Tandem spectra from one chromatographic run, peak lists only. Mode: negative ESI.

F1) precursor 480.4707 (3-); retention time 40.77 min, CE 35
{"peak_mz": [161.081, 168.942, 308.870, 313.105, 334.809, 336.097, 385.058, 417.770, 418.406, 433.970, 434.974, 448.450, 449.702, 461.678, 462.900, 471.623], "intensity": [5, 8, 6, 9, 6, 10, 6, 9, 15, 100, 20, 14, 17, 58, 43, 32]}

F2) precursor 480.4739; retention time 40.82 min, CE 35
{"peak_mz": [196.836, 230.969, 344.120, 391.985, 395.194, 412.315, 417.149, 419.160, 434.044, 435.284, 436.765, 437.439, 447.656, 460.486, 461.946, 462.975], "intensity": [19, 23, 13, 41, 11, 8, 19, 65, 15, 24, 30, 22, 14, 10, 100, 27]}

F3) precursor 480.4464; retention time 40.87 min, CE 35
{"peak_mz": [309.184, 331.080, 339.233, 342.936, 356.302, 390.013, 390.714, 392.268, 395.075, 416.108, 419.160, 421.114, 434.038, 435.367, 436.300, 437.157, 443.307, 460.366], "intensity": [21, 27, 18, 11, 8, 11, 16, 17, 44, 16, 51, 8, 100, 29, 19, 30, 16, 21]}

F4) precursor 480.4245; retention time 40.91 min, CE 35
{"peak_mz": [281.311, 361.971, 382.205, 383.983, 398.783, 412.871, 417.485, 422.031, 434.051, 436.294, 445.125, 459.945, 461.897], "intensity": [12, 26, 25, 16, 30, 36, 28, 39, 95, 74, 36, 89, 100]}

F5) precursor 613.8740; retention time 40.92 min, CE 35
{"peak_mz": [413.354, 477.058, 522.214, 527.222, 540.521, 552.365, 555.885, 569.833, 604.067, 604.842], "intensity": [19, 32, 21, 19, 26, 43, 13, 100, 33, 62]}

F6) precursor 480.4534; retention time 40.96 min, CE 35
{"peak_mz": [168.959, 331.067, 349.926, 359.065, 369.025, 378.955, 384.137, 412.329, 420.187, 436.187, 437.411, 443.929, 461.980, 462.753, 463.365, 470.942], "intensity": [23, 61, 46, 20, 32, 38, 17, 75, 47, 21, 31, 18, 83, 97, 31, 100]}

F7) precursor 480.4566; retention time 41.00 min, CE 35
{"peak_mz": [186.895, 254.969, 300.119, 333.128, 338.992, 344.346, 364.383, 365.960, 392.416, 396.982, 399.263, 406.460, 407.212, 417.693, 434.851, 460.290, 462.194, 463.124], "intensity": [36, 73, 27, 57, 80, 51, 38, 49, 47, 35, 57, 51, 32, 54, 24, 27, 100, 38]}

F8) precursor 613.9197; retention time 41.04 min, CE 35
{"peak_mz": [281.900, 356.348, 375.407, 378.077, 504.016, 536.197, 542.601, 546.401, 567.742, 570.960, 578.212, 595.490, 596.715, 604.812, 609.720], "intensity": [25, 25, 24, 15, 10, 11, 23, 23, 34, 73, 66, 100, 37, 21, 21]}

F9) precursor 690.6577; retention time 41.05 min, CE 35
{"peak_mz": [398.829, 533.070, 588.262, 601.327, 603.016, 610.314, 623.091, 644.555, 653.999, 667.286, 672.721, 681.442], "intensity": [19, 23, 35, 19, 19, 9, 41, 22, 100, 23, 13, 33]}

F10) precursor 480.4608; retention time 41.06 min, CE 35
{"peak_mz": [219.939, 223.969, 229.024, 363.175, 381.297, 390.690, 393.093, 395.350, 405.865, 417.172, 421.983, 426.169, 434.077, 435.796, 447.130, 452.279, 462.262, 465.051], "intensity": [20, 23, 44, 24, 16, 37, 29, 41, 24, 15, 12, 38, 81, 27, 100, 15, 44, 24]}

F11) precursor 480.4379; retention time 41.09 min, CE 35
{"peak_mz": [332.200, 332.927, 334.964, 358.026, 382.135, 407.072, 413.092, 416.171, 434.171, 434.981, 436.002, 451.406, 457.058, 458.256, 461.911, 462.526, 463.420], "intensity": [72, 25, 23, 39, 20, 16, 69, 25, 29, 17, 16, 18, 18, 25, 100, 12, 18]}

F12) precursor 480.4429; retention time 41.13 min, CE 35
{"peak_mz": [241.122, 351.658, 374.232, 405.061, 405.950, 408.064, 417.191, 419.123, 434.266, 435.872, 437.031, 447.993, 450.839, 451.982, 462.362, 463.048, 470.733], "intensity": [7, 13, 10, 12, 16, 15, 14, 7, 11, 23, 26, 9, 19, 9, 100, 15, 23]}

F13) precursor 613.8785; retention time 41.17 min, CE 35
{"peak_mz": [360.927, 494.882, 497.446, 502.289, 528.678, 545.612, 549.924, 556.185, 565.805, 567.767, 570.095, 574.243, 580.149, 585.417, 604.869], "intensity": [28, 19, 24, 35, 20, 12, 29, 46, 15, 100, 31, 42, 56, 38, 40]}

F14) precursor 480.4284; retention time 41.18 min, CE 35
{"peak_mz": [345.100, 392.911, 421.117, 433.878, 434.683, 461.859, 462.689, 466.149], "intensity": [12, 21, 38, 60, 21, 93, 100, 18]}

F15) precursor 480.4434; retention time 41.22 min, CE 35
{"peak_mz": [165.981, 166.937, 389.910, 393.137, 433.938, 435.155, 437.017, 439.208, 459.992, 461.988, 463.094, 463.788, 466.367], "intensity": [32, 16, 60, 77, 52, 45, 100, 47, 36, 81, 48, 34, 16]}

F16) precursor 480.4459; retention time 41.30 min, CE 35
{"peak_mz": [288.068, 348.052, 367.205, 383.349, 390.051, 407.007, 411.908, 414.012, 434.090, 435.271, 436.014, 436.942, 444.050, 461.154, 462.072, 462.708, 470.685, 471.854], "intensity": [15, 19, 15, 21, 29, 25, 21, 21, 77, 100, 44, 30, 73, 23, 30, 31, 22, 32]}

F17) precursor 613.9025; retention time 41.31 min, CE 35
{"peak_mz": [291.168, 523.886, 525.309, 558.735, 564.507, 568.202, 581.100, 590.680, 608.019], "intensity": [80, 24, 33, 34, 57, 100, 100, 73, 89]}

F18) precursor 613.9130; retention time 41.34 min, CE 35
{"peak_mz": [357.215, 393.359, 411.332, 426.080, 481.769, 483.410, 518.145, 523.901, 554.469, 568.051, 572.816, 590.767, 595.779], "intensity": [10, 28, 57, 24, 15, 48, 48, 66, 75, 88, 16, 7, 100]}

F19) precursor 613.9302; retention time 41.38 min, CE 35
{"peak_mz": [427.297, 443.485, 483.704, 525.371, 526.651, 545.699, 567.950, 569.363, 570.371, 572.003, 577.990, 592.180, 595.483, 596.700], "intensity": [36, 17, 14, 25, 48, 61, 100, 71, 31, 14, 28, 16, 21, 34]}

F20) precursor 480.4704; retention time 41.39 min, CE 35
{"peak_mz": [218.810, 256.319, 321.926, 342.733, 378.843, 381.217, 388.790, 391.171, 421.140, 434.136, 435.054, 440.098, 456.417, 461.351, 462.174, 462.944, 464.981, 471.510], "intensity": [49, 17, 14, 27, 31, 15, 16, 20, 76, 24, 17, 18, 28, 21, 33, 100, 13, 18]}

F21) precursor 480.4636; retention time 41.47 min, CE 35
{"peak_mz": [297.130, 348.287, 385.430, 392.355, 406.024, 434.146, 434.905, 437.006, 444.234, 454.047, 461.818, 462.982, 478.792], "intensity": [16, 26, 15, 23, 15, 52, 38, 21, 37, 18, 100, 80, 27]}

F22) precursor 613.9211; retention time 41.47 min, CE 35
{"peak_mz": [275.146, 518.404, 546.003, 567.826, 595.692, 596.619, 604.387, 604.991], "intensity": [39, 29, 20, 32, 18, 23, 100, 54]}

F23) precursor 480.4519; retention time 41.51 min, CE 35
{"peak_mz": [281.249, 331.101, 345.959, 386.781, 392.480, 393.282, 415.043, 425.894, 433.657, 435.124, 439.214, 445.064, 451.489, 457.517, 460.043, 461.795, 462.934, 465.651], "intensity": [22, 15, 18, 13, 14, 17, 35, 13, 15, 100, 72, 14, 14, 15, 29, 30, 53, 15]}

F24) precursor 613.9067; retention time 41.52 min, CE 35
{"peak_mz": [270.145, 455.183, 464.101, 517.711, 526.076, 545.781, 559.831, 567.847, 571.067, 586.567, 587.417, 591.886, 593.139, 595.793, 604.313], "intensity": [20, 21, 29, 27, 58, 39, 15, 83, 17, 32, 52, 27, 32, 100, 64]}

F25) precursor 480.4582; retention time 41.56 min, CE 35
{"peak_mz": [184.958, 293.348, 321.227, 328.993, 331.751, 354.988, 393.467, 412.209, 415.423, 422.438, 424.497, 436.211, 439.863, 444.286, 450.374, 461.120, 462.064, 463.224], "intensity": [19, 21, 35, 29, 18, 18, 13, 15, 22, 28, 48, 36, 24, 22, 20, 70, 100, 22]}

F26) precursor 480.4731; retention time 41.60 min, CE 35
{"peak_mz": [169.182, 290.049, 291.325, 384.241, 389.450, 394.826, 396.986, 406.696, 408.148, 412.462, 422.033, 434.059, 434.861, 436.011, 437.104, 460.057, 461.873, 462.661], "intensity": [22, 35, 30, 61, 35, 34, 25, 39, 41, 100, 35, 65, 50, 52, 95, 94, 44, 32]}

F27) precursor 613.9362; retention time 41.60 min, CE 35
{"peak_mz": [209.077, 280.237, 471.369, 527.525, 545.921, 550.378, 560.781, 567.904, 569.586, 582.256, 595.517, 596.356, 601.277, 603.539, 604.194], "intensity": [20, 35, 27, 18, 17, 28, 29, 30, 91, 33, 80, 100, 49, 62, 13]}

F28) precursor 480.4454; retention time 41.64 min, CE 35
{"peak_mz": [275.216, 331.160, 358.027, 366.219, 384.057, 389.899, 396.160, 411.717, 418.278, 419.399, 434.497, 436.075, 444.059, 449.154, 461.796, 471.401], "intensity": [10, 9, 11, 6, 8, 9, 12, 26, 7, 10, 87, 16, 8, 12, 100, 18]}

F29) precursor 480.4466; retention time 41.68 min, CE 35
{"peak_mz": [355.080, 362.937, 394.829, 397.254, 401.411, 403.490, 423.184, 434.448, 435.529, 436.332, 458.152, 459.909, 461.777, 465.803, 470.145, 470.838], "intensity": [26, 18, 14, 11, 14, 15, 48, 58, 100, 21, 22, 54, 49, 44, 50, 61]}

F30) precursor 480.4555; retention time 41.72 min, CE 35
{"peak_mz": [264.904, 391.032, 399.106, 404.885, 417.497, 434.180, 434.952, 436.483, 457.171, 461.983, 462.774, 463.397], "intensity": [17, 7, 10, 10, 19, 91, 28, 15, 10, 100, 17, 22]}

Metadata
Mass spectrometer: LTQ-FT (Thermo Fisher Scientific)
Run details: blank injection
Study: LC-MS analysis of parsley
